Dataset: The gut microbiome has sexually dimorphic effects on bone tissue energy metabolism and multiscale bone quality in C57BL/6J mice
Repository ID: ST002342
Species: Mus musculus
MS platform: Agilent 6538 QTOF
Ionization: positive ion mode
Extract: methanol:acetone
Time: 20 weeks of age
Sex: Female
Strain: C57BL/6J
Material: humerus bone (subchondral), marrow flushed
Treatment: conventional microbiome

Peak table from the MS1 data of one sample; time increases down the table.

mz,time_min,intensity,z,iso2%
289.119,17.24,1.1e3,-,-
224.909,17.26,1.5e3,-,-
285.276,17.28,1.8e3,-,-
218.915,17.28,1.7e3,-,-
134.891,17.28,1.5e3,-,-
305.154,17.28,1.3e3,-,-
100.074,17.28,1.3e3,-,-
120.078,17.31,1.5e3,-,-
134.988,17.31,1.4e3,-,-
425.210,17.31,1.3e3,-,-
266.954,17.31,1.3e3,-,-
193.923,17.33,1.5e3,-,-
130.155,17.33,1.4e3,-,-
244.915,17.35,3.9e3,-,-
158.959,17.35,1.5e3,-,-
111.940,17.35,1.4e3,-,-
297.164,17.35,1.2e3,-,-
231.249,17.35,1.1e3,-,-
120.968,17.37,5.0e3,-,-
160.176,17.37,1.6e3,-,-
240.953,17.40,2.4e3,-,-
110.970,17.42,1.5e3,-,-
205.905,17.42,1.4e3,-,-
114.914,17.42,1.2e3,-,-
105.008,17.42,1.0e3,-,-
148.906,17.44,1.5e3,-,-
353.256,17.46,2.5e3,-,-
110.956,17.46,1.4e3,-,-
147.028,17.49,3.5e3,-,-
132.099,17.49,1.7e3,-,-
204.884,17.49,9.4e2,-,-
250.174,17.49,8.9e2,-,-
220.927,17.53,1.3e3,-,-
123.135,17.53,9.6e2,-,-
420.832,17.55,1.2e3,-,-
124.959,17.58,3.9e3,-,-
158.976,17.58,2.1e3,-,-
139.002,17.58,1.7e3,-,-
102.123,17.58,9.7e2,-,-
245.095,17.60,1.8e3,-,-
110.974,17.60,1.1e3,-,-
217.097,17.62,3.4e3,-,-
248.893,17.62,1.6e3,-,-
193.991,17.62,1.5e3,-,-
150.123,17.62,1.4e3,-,-
243.936,17.62,1.3e3,-,-
276.886,17.62,1.2e3,-,-
109.099,17.62,1.1e3,-,-
111.940,17.65,2.1e3,-,-
132.099,17.65,1.9e3,-,-
266.954,17.65,1.5e3,-,-
267.113,17.65,1.4e3,-,-
114.088,17.67,9.7e2,-,-
250.174,17.69,1.4e3,-,-
150.929,17.69,1.2e3,-,-
113.939,17.71,1.5e3,-,-
305.239,17.71,1.4e3,-,-
112.987,17.71,1.2e3,-,-
193.928,17.71,1.2e3,-,-
291.187,17.71,8.3e2,-,-
132.063,17.74,2.3e3,-,-
270.912,17.74,1.8e3,-,-
118.991,17.74,1.7e3,-,-
141.953,17.76,6.4e3,-,-
99.998,17.80,2.2e3,-,-
126.997,17.80,2.0e3,-,-
198.909,17.80,1.9e3,-,-
104.051,17.80,9.1e2,-,-
285.271,17.83,2.4e3,-,-
120.949,17.83,2.0e3,-,-
161.977,17.83,1.9e3,-,-
137.106,17.83,1.7e3,-,-
142.945,17.83,1.7e3,-,-
177.950,17.83,1.3e3,-,-
124.012,17.85,2.5e3,-,-
205.905,17.85,1.6e3,-,-
290.938,17.85,1.0e3,-,-
106.047,17.87,2.1e3,-,-
138.961,17.87,1.9e3,-,-
1259.932,17.87,1.9e3,-,-
134.988,17.87,1.1e3,-,-
192.937,17.90,5.1e3,-,-
1559.921,17.90,1.4e3,-,-
193.972,17.90,1.2e3,-,-
138.097,17.92,2.6e3,-,-
113.935,17.92,1.5e3,-,-
148.906,17.92,1.2e3,-,-
193.923,17.94,2.2e3,-,-
285.276,17.94,2.2e3,-,-
111.940,17.94,2.0e3,-,-
111.011,17.94,1.5e3,-,-
143.995,17.96,1.7e3,-,-
106.062,17.96,1.7e3,-,-
109.099,17.99,1.4e3,-,-
141.957,18.01,7.0e3,-,-
217.103,18.01,4.3e3,-,-
161.981,18.01,1.7e3,-,-
140.915,18.01,1.4e3,-,-
120.903,18.01,1.3e3,-,-
137.102,18.01,1.3e3,-,-
